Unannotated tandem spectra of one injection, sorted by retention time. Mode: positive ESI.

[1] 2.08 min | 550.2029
ProductMz,Rel. Int. %
550.2043,100
240.0781,30
350.1162,25
278.1010,14
442.1956,9
229.0767,8
181.0373,8
283.0634,8
113.0517,7
440.1562,7

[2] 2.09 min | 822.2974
ProductMz,Rel. Int. %
822.3033,100
337.0715,19
431.1571,17
143.0684,15
602.7257,13
231.0506,11
622.2225,11
201.0699,11
243.0828,11
247.0325,11

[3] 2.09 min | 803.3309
ProductMz,Rel. Int. %
143.0673,100
221.0996,74
203.0903,57
383.1560,28
185.0778,22
97.0258,21
325.1129,20
441.1967,17
279.1395,15
222.1051,13

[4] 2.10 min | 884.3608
ProductMz,Rel. Int. %
143.0684,100
203.0882,75
221.0996,61
383.1521,34
97.0244,26
185.0763,23
222.1052,20
441.1941,18
145.0510,17
384.1566,16

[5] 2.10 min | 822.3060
ProductMz,Rel. Int. %
822.3052,100
259.0469,27
277.0576,25
321.0958,25
143.0687,21
521.6875,19
223.1031,19
185.0799,17
221.1014,16
411.1290,14

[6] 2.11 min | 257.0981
ProductMz,Rel. Int. %
257.0983,100
241.1573,3
133.0289,3
140.0678,2
195.0078,2
238.1250,2
196.0921,2
133.0864,1
194.0928,1
228.0874,1

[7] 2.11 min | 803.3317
ProductMz,Rel. Int. %
143.0667,100
221.0993,66
145.0486,43
203.0891,39
441.1968,32
383.1572,28
85.0250,27
185.0793,23
163.0596,16
603.2467,16

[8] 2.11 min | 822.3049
ProductMz,Rel. Int. %
822.3135,100
143.0686,79
321.0988,45
631.2280,35
312.1021,32
350.1146,32
127.0374,28
279.1405,28
712.7272,28
185.0787,23

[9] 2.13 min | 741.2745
ProductMz,Rel. Int. %
741.2778,100
143.0688,25
321.1010,20
350.1263,19
440.1436,14
460.1633,14
217.0340,13
175.0255,12
330.0981,12
222.1031,10

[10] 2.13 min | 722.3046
ProductMz,Rel. Int. %
143.0668,100
221.0991,68
203.0880,65
279.1402,28
85.0279,25
383.1524,24
204.0928,22
144.0727,17
185.0767,16
441.1950,16

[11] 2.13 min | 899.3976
ProductMz,Rel. Int. %
185.0780,100
143.0691,83
279.1401,73
203.0886,57
221.0986,36
383.1488,27
441.2001,26
625.2408,21
319.0606,20
155.0654,18

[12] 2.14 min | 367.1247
ProductMz,Rel. Int. %
321.1201,100
277.0972,17
251.0801,16
322.1217,14
207.0521,9
233.0655,7
274.1501,5
143.0692,4
365.1531,4
365.1841,4

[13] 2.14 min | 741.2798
ProductMz,Rel. Int. %
741.2871,100
259.0521,30
203.0910,23
701.2176,15
460.1784,14
185.0789,13
334.1200,13
349.0716,13
348.1518,11
301.0833,10

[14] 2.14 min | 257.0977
ProductMz,Rel. Int. %
257.0982,100
239.1493,16
133.0866,9
213.0125,8
131.0884,8
230.2460,7
194.1220,6
122.0589,6
196.0917,6
228.9164,6

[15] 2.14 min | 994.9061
ProductMz,Rel. Int. %
221.0998,100
143.0670,89
203.0890,88
185.0775,41
383.1472,32
603.2442,25
279.1378,19
97.0273,18
384.1620,18
765.3008,17

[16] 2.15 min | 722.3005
ProductMz,Rel. Int. %
143.0670,100
203.0897,64
221.1003,58
113.0577,39
185.0758,38
441.1923,22
117.0522,21
383.1569,21
85.0253,20
204.0922,15

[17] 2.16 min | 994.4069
ProductMz,Rel. Int. %
221.0986,100
143.0678,93
383.1539,77
203.0889,52
441.1953,51
185.0770,27
279.1451,25
765.3155,19
113.0583,17
985.4004,13

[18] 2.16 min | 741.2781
ProductMz,Rel. Int. %
741.2806,100
431.1470,36
539.1802,22
440.1622,17
249.0784,17
305.1539,17
431.6571,16
541.7007,16
277.0854,14
260.0927,13

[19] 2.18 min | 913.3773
ProductMz,Rel. Int. %
221.1005,100
143.0688,87
203.0892,75
279.1436,40
383.1484,34
441.1965,32
185.0790,24
97.0248,23
243.1216,15
145.0453,13

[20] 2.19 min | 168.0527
ProductMz,Rel. Int. %
168.0528,100
139.0497,21
126.0403,15
148.0589,8
117.0362,6
154.0527,5
145.0183,4
147.0473,4
139.9893,4
129.0244,3

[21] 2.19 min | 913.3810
ProductMz,Rel. Int. %
143.0669,100
221.0992,59
203.0912,44
441.2000,43
383.1578,42
145.0446,21
279.1382,18
97.0258,17
185.0795,12
603.2748,10

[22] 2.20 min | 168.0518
ProductMz,Rel. Int. %
168.0514,100
84.9569,17
143.9935,14
148.0553,13
139.0502,12
102.9675,11
126.0405,9
84.0465,7
151.0198,7
125.9835,5

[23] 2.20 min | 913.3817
ProductMz,Rel. Int. %
143.0675,100
221.1001,91
203.0891,84
383.1544,48
441.2000,46
279.1411,36
185.0797,35
442.2042,23
603.2553,14
243.1278,11

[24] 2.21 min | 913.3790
ProductMz,Rel. Int. %
143.0671,100
221.1019,76
203.0867,64
441.1923,58
383.1561,42
279.1408,38
185.0817,23
145.0463,16
603.2548,15
823.3421,14

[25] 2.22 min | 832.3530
ProductMz,Rel. Int. %
143.0673,100
221.0980,63
203.0893,47
441.1914,35
185.0784,34
279.1404,21
383.1546,15
222.1122,14
97.0272,13
572.1050,11

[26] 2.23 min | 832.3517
ProductMz,Rel. Int. %
221.1005,100
143.0672,70
279.1420,65
203.0894,55
441.2005,52
185.0789,32
145.0465,26
97.0266,23
383.1512,21
144.0719,20

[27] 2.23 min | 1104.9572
ProductMz,Rel. Int. %
143.0665,100
221.0996,67
203.0921,32
145.0471,22
185.0761,22
603.2543,20
441.2029,20
383.1547,18
279.1382,16
823.3462,15

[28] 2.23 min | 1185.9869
ProductMz,Rel. Int. %
143.0681,100
221.1000,55
203.0894,41
441.1932,28
383.1577,27
325.1128,22
185.0803,21
144.0692,13
279.1320,13
684.2835,12

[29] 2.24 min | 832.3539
ProductMz,Rel. Int. %
143.0669,100
221.1008,62
203.0915,43
279.1424,37
185.0782,22
441.1949,18
113.0588,18
97.0293,15
325.1107,13
384.1545,13

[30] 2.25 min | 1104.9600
ProductMz,Rel. Int. %
143.0678,100
221.1005,55
185.0807,52
203.0891,43
441.1974,30
383.1534,25
603.2495,22
155.0643,19
279.1389,19
204.0915,16

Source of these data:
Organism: Homo sapiens
Instrument: maXis
Study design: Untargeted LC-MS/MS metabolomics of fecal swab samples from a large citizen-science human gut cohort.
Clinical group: unhealthy (not otherwise specified)
Extract: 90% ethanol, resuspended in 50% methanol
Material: feces
Dataset: AmericanGut3K dataset
Tags: Fecal
